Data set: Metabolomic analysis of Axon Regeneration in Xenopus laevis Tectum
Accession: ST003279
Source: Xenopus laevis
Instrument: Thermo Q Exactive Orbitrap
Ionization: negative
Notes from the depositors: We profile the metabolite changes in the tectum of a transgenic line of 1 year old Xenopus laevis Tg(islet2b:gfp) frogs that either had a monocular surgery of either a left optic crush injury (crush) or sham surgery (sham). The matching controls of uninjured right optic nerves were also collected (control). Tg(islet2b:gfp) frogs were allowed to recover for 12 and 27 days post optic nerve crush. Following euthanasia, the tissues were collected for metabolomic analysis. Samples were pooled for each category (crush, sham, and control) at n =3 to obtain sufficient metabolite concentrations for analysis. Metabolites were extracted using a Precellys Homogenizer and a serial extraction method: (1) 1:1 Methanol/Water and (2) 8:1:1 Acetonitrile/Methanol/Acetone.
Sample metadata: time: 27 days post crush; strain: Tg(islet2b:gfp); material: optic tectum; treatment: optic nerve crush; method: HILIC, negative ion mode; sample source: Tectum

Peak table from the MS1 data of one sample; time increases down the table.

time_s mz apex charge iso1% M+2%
193 265.8512 4.3e3 - - -
193 265.1482 4.3e3 - - -
193 222.8112 4.2e3 - - -
193 249.9422 4.2e3 - - -
193 293.0896 4.1e3 - - -
193 168.8747 4.0e3 - - -
193 178.9037 3.9e3 - - -
193 107.9847 3.7e3 - - -
193 429.1452 3.7e3 - - -
193 192.0510 3.5e3 - - -
193 117.0183 3.3e3 - - -
193 240.8554 3.2e3 - - -
193 194.9238 3.0e3 - - -
193 110.9327 2.7e3 - - -
193 309.0668 2.6e3 - - -
193 87.7186 2.5e3 - - -
193 191.9289 2.1e3 - - -
193 502.7145 2.1e3 - - -
193 993.6116 1.8e3 - - -
194 104.9527 5.5e3 - - -
194 201.1223 4.7e3 - - -
194 300.0316 2.8e3 - - -
194 245.7525 2.6e3 - - -
196 162.8342 3.6e3 - - -
196 250.8843 1.9e3 - - -
198 144.9909 2.0e4 - - -
198 87.7148 3.0e3 - - -
198 224.0773 2.9e3 - - -
198 238.0931 2.8e3 - - -
198 254.0123 2.6e3 - - -
198 247.7899 2.1e3 - - -
198 197.7784 1.7e3 - - -
199 160.8685 2.3e3 - - -
199 189.8920 2.2e3 - - -
200 162.8406 1.0e4 - - -
200 195.8158 5.0e3 - - -
200 90.9943 3.4e3 - - -
200 180.8780 2.7e3 - - -
200 131.0353 2.6e3 - - -
200 243.7957 2.1e3 - - -
200 110.8979 1.9e3 - - -
201 179.8411 3.0e3 - - -
201 789.4311 2.1e3 - - -
202 190.9280 4.5e4 - - -
202 195.8053 7.3e3 - - -
202 180.8117 4.5e3 - - -
203 107.9927 2.4e4 - - -
203 142.8958 2.0e4 - - -
203 105.0182 1.8e4 - - -
203 102.9557 1.3e4 - - -
203 92.9268 6.4e3 - - -
203 258.0539 2.3e3 - - -
203 188.8971 2.1e3 - - -
204 192.9284 5.5e3 - - -
204 306.7727 2.1e3 - - -
204 102.9009 1.9e3 - - -
205 68.9945 2.5e4 - - -
205 148.9517 1.1e4 - - -
205 300.0971 6.8e3 - - -
206 179.8411 5.2e3 - - -
206 252.1089 3.7e3 - - -
206 174.0878 2.0e3 - - -
207 789.4560 2.2e3 - - -
209 170.8702 4.6e4 - - -
209 180.9725 4.3e4 - - -
209 166.8325 4.0e4 - - -
209 439.6848 3.9e4 - - -
209 441.6817 3.8e4 - - -
209 209.8335 3.8e4 - - -
209 186.1032 3.2e4 - - -
209 248.9607 2.9e4 - - -
209 172.8672 2.8e4 - - -
209 219.8552 2.5e4 - - -
209 443.6787 2.4e4 - - -
209 200.8051 2.4e4 - - -
209 191.8547 2.4e4 - - -
209 259.8165 2.2e4 - - -
209 197.8025 1.8e4 - - -
209 221.8522 1.6e4 - - -
209 437.6878 1.6e4 - - -
209 146.9378 1.4e4 - - -
209 224.8034 1.4e4 - - -
209 185.8652 1.4e4 - - -
209 182.8961 1.4e4 - - -
209 179.9022 1.4e4 - - -
209 316.9483 1.4e4 - - -
209 129.9748 1.3e4 - - -
209 241.7579 1.2e4 - - -
209 159.8444 1.2e4 - - -
209 157.8623 1.2e4 - - -
209 236.0960 1.1e4 - - -
209 469.7129 1.1e4 - - -
209 467.7159 1.0e4 - - -
209 126.8800 1.0e4 - - -
209 159.8779 1.0e4 - - -
209 264.9348 9.4e3 - - -
209 169.8733 9.4e3 - - -
209 177.8442 8.5e3 - - -
209 199.7997 8.5e3 - - -
209 119.9459 7.9e3 - - -
209 471.7101 7.8e3 - - -
209 102.9557 7.5e3 - - -
209 204.9438 7.5e3 - - -
209 141.8671 7.1e3 - - -
209 223.8493 7.0e3 - - -
209 384.9360 6.8e3 - - -
209 325.1847 6.8e3 - - -
209 249.0994 6.6e3 - - -
209 140.9118 6.5e3 - - -
209 161.8750 6.3e3 - - -
209 210.8236 5.7e3 - - -
209 163.8462 5.7e3 - - -
209 339.2003 5.4e3 - - -
209 208.8265 5.4e3 - - -
209 216.8768 5.1e3 - - -
209 253.8271 5.0e3 - - -
209 182.0220 4.8e3 - - -
209 197.8893 4.7e3 - - -
209 143.8642 4.5e3 - - -
209 413.6505 4.4e3 - - -
209 142.9089 4.4e3 - - -
209 238.9317 4.3e3 - - -
209 465.7190 4.3e3 - - -
209 206.7890 4.2e3 - - -
209 194.9239 4.1e3 - - -
209 452.9235 4.1e3 - - -
209 211.8306 3.9e3 - - -
209 434.5797 3.8e3 - - -
209 178.9037 3.6e3 - - -
209 208.7862 3.5e3 - - -
209 135.9120 3.4e3 - - -
209 416.6088 3.3e3 - - -
209 194.9149 3.2e3 - - -
209 183.8478 3.2e3 - - -
209 182.8995 3.2e3 - - -
209 473.7071 3.2e3 - - -
209 208.8369 3.1e3 - - -
209 116.9275 3.0e3 - - -
209 211.8056 3.0e3 - - -
209 182.8100 2.9e3 - - -
209 127.0003 2.8e3 - - -
209 326.8303 2.6e3 - - -
209 184.8859 2.6e3 - - -
209 316.8014 2.6e3 - - -
209 156.8859 2.5e3 - - -
209 228.7986 2.5e3 - - -
209 456.6742 2.4e3 - - -
209 309.0668 2.3e3 - - -
209 418.6059 2.1e3 - - -
209 230.9861 2.0e3 - - -
209 208.0593 2.0e3 - - -
209 297.1534 2.0e3 - - -
210 194.9882 1.7e4 - - -
210 197.8031 1.3e4 - - -
210 105.0182 1.1e4 - - -
210 245.9474 5.1e3 - - -
210 169.8345 2.6e3 - - -
210 247.8903 2.3e3 - - -
210 112.9722 1.9e3 - - -
210 135.0749 1.8e3 - - -
212 128.9586 3.3e4 - - -
212 93.0067 1.9e4 - - -
212 118.0135 5.1e3 - - -
213 167.8360 1.0e4 - - -
213 148.9517 6.8e3 - - -
215 423.2077 2.3e3 - - -
215 87.7227 2.0e3 - - -
216 87.7211 2.2e3 - - -
217 288.0881 2.1e3 - - -
217 267.7481 1.8e3 - - -
221 68.9945 2.2e4 - - -
221 181.8602 3.2e3 - - -
221 337.0815 2.2e3 - - -
222 300.0971 6.5e3 - - -
222 87.7219 2.3e3 - - -
223 172.8672 3.0e4 - - -
223 186.1031 2.2e4 - - -
223 221.8522 2.2e4 - - -
223 219.8551 2.1e4 - - -
223 443.6788 1.9e4 - - -
223 316.9482 1.8e4 - - -
223 146.9378 1.8e4 - - -
223 185.8652 1.7e4 - - -
223 139.0010 1.6e4 - - -
223 142.8958 1.6e4 - - -
223 144.9909 1.4e4 - - -
223 159.8687 1.3e4 - - -
223 196.9466 1.2e4 - - -
223 129.9748 1.1e4 - - -
223 126.8800 1.1e4 - - -
223 264.9348 1.1e4 - - -
223 155.9697 9.7e3 - - -
223 102.9556 9.2e3 - - -
223 332.9223 8.4e3 - - -
223 110.9989 8.2e3 - - -
223 105.0181 8.2e3 - - -
223 204.9437 8.2e3 - - -
223 197.8122 8.2e3 - - -
223 270.0655 7.3e3 - - -
223 150.9408 7.2e3 - - -
223 128.8771 6.8e3 - - -
223 179.8413 6.6e3 - - -
223 119.9459 6.4e3 - - -
223 199.7996 6.4e3 - - -
223 161.8491 6.1e3 - - -
223 203.8441 5.8e3 - - -
223 208.8265 5.7e3 - - -
223 159.8593 5.7e3 - - -
223 454.6772 5.1e3 - - -
223 206.7890 5.0e3 - - -
223 506.7081 4.9e3 - - -
223 224.8267 4.5e3 - - -
223 249.9421 4.5e3 - - -
223 157.9668 4.5e3 - - -
223 142.9089 4.3e3 - - -
223 120.9268 3.8e3 - - -
223 213.8026 3.6e3 - - -
223 125.8719 3.5e3 - - -
223 115.0026 3.4e3 - - -
223 208.7862 3.1e3 - - -
223 216.8768 2.9e3 - - -
223 452.9236 2.9e3 - - -
223 415.6475 2.4e3 - - -
223 400.9098 2.3e3 - - -
223 238.0930 1.8e3 - - -
223 237.8614 1.8e3 - - -
224 107.9927 2.1e4 - - -
224 224.9827 9.0e3 - - -
224 92.9268 8.4e3 - - -
224 104.9527 4.8e3 - - -
224 118.0135 4.8e3 - - -
224 204.7912 4.6e3 - - -
224 311.1691 4.4e3 - - -
224 107.9847 2.8e3 - - -
224 178.9037 2.8e3 - - -
224 87.7184 2.3e3 - - -
224 131.0353 1.9e3 - - -
224 218.8554 1.8e3 - - -
225 197.8023 8.7e3 - - -
225 325.1847 4.4e3 - - -
225 87.7176 2.1e3 - - -
225 188.8971 2.0e3 - - -
225 87.7181 1.9e3 - - -
226 196.8110 4.6e4 - - -
226 163.8388 3.2e4 - - -
226 248.9606 3.0e4 - - -
226 439.6847 3.0e4 - - -
226 441.6817 2.9e4 - - -
226 259.8165 2.2e4 - - -
226 182.8961 1.8e4 - - -
226 179.9022 1.8e4 - - -
226 197.8029 1.7e4 - - -
226 135.9701 1.7e4 - - -
226 159.8444 1.4e4 - - -
226 118.9297 1.1e4 - - -
226 159.8779 1.1e4 - - -
226 214.8797 1.1e4 - - -
226 224.8034 1.1e4 - - -
226 171.8703 9.5e3 - - -
226 157.8623 9.5e3 - - -
226 309.9586 9.3e3 - - -
226 243.7553 7.9e3 - - -
226 445.6759 7.8e3 - - -
226 258.9161 7.7e3 - - -
226 467.7159 7.6e3 - - -
226 469.7129 7.4e3 - - -
226 384.9359 7.1e3 - - -
226 170.9436 7.0e3 - - -
226 192.9284 6.9e3 - - -
226 248.8872 6.8e3 - - -
226 161.8750 6.6e3 - - -
226 223.8493 6.5e3 - - -
226 141.8671 6.4e3 - - -
226 174.8643 5.9e3 - - -
226 163.8462 5.9e3 - - -
226 181.8993 5.7e3 - - -
226 188.9327 5.4e3 - - -
226 238.8582 5.3e3 - - -
226 182.0220 4.8e3 - - -
226 195.8045 4.7e3 - - -
226 143.8642 4.6e3 - - -
226 217.8653 3.8e3 - - -
226 138.9059 3.7e3 - - -
226 408.1795 2.7e3 - - -
226 172.9407 2.7e3 - - -
226 258.0541 2.6e3 - - -
226 207.9183 2.5e3 - - -
226 117.0183 2.5e3 - - -
226 222.8112 1.8e3 - - -
230 138.8592 2.6e4 - - -
230 157.8715 1.8e4 - - -
230 248.9607 1.4e4 - - -
230 157.8703 1.2e4 - - -
230 173.0844 6.7e3 - - -
230 90.9935 2.5e3 - - -
231 128.9586 3.8e4 - - -
231 255.8223 3.2e4 - - -
231 180.9725 2.9e4 - - -
231 107.9927 2.3e4 - - -
231 93.0067 2.2e4 - - -
231 105.0182 1.9e4 - - -
231 91.0040 1.5e4 - - -
231 221.8522 1.3e4 - - -
231 135.9700 9.8e3 - - -
231 92.9268 8.6e3 - - -
231 94.9239 7.1e3 - - -
231 104.9527 6.7e3 - - -
231 118.9297 5.5e3 - - -
231 132.8696 4.5e3 - - -
231 256.8221 2.5e3 - - -
231 267.9532 2.2e3 - - -
233 148.9514 8.6e3 - - -
233 197.8157 2.5e3 - - -
235 189.9310 2.4e4 - - -
235 186.1032 9.3e3 - - -
235 159.8686 6.6e3 - - -
235 199.7992 4.4e3 - - -
235 168.8748 3.6e3 - - -
235 81.9770 2.0e3 - - -
235 107.9847 1.8e3 - - -
236 148.9517 9.2e3 - - -
236 171.8313 2.8e3 - - -
236 518.0746 2.7e3 - - -
236 87.7171 1.8e3 - - -
237 160.8375 3.7e3 - - -
237 87.7177 1.8e3 - - -
239 128.9586 4.3e4 - - -
239 180.8991 3.3e4 - - -
239 161.8417 3.2e4 - - -
239 248.9607 3.0e4 - - -
239 257.8194 2.5e4 - - -
239 163.8388 2.4e4 - - -
239 196.8110 2.3e4 - - -
239 179.9022 1.7e4 - - -
239 102.9557 1.6e4 - - -
239 316.9483 1.6e4 - - -
239 174.9555 1.5e4 - - -
239 159.8444 1.4e4 - - -
239 158.9778 1.3e4 - - -
239 219.8552 1.2e4 - - -
239 259.8165 1.1e4 - - -
239 146.9378 9.8e3 - - -
239 171.8704 9.6e3 - - -
239 142.8958 9.4e3 - - -
239 264.9347 9.3e3 - - -
239 135.9701 7.6e3 - - -
239 129.9748 6.7e3 - - -
239 118.9297 6.3e3 - - -
239 384.9359 6.3e3 - - -
239 258.9161 5.6e3 - - -
239 92.9268 5.6e3 - - -
239 332.9223 5.6e3 - - -
239 181.8993 5.1e3 - - -
239 170.9436 4.8e3 - - -
239 159.8779 4.8e3 - - -
239 145.9409 4.3e3 - - -
239 195.8049 4.3e3 - - -
239 210.8236 4.2e3 - - -
239 257.9193 4.0e3 - - -
239 141.8672 3.9e3 - - -
239 114.9887 3.8e3 - - -
239 203.9469 3.8e3 - - -
239 132.8699 3.7e3 - - -
239 247.8904 3.5e3 - - -
239 135.9120 3.4e3 - - -
239 184.8860 3.2e3 - - -
239 178.9037 3.0e3 - - -
239 194.9239 2.7e3 - - -
239 226.9659 2.6e3 - - -
239 789.4521 2.5e3 - - -
239 305.7758 2.2e3 - - -
239 236.0807 2.0e3 - - -
239 173.8674 1.7e3 - - -
240 198.8080 2.7e4 - - -
240 138.8592 2.6e4 - - -
240 157.8717 1.5e4 - - -
240 178.8149 8.0e3 - - -
240 105.9593 5.4e3 - - -
240 112.9825 3.5e3 - - -
240 243.7957 1.9e3 - - -
240 170.8326 1.9e3 - - -
240 225.8972 1.9e3 - - -
241 352.0730 1.3e4 - - -
248 107.9927 7.3e3 - - -
249 178.9767 1.6e4 - - -
252 189.8576 3.5e4 - - -
253 255.8223 1.3e4 - - -
253 188.8608 2.1e3 - - -
253 249.9421 1.8e3 - - -
254 190.9280 3.1e4 - - -
254 189.9311 2.5e4 - - -
254 92.0058 2.3e4 - - -
254 179.9022 1.8e4 - - -
254 174.9555 1.5e4 - - -
254 102.9557 9.8e3 - - -
254 93.0067 7.3e3 - - -
254 105.0182 7.2e3 - - -
254 181.8993 6.9e3 - - -
254 92.9268 5.2e3 - - -
254 137.0082 4.8e3 - - -
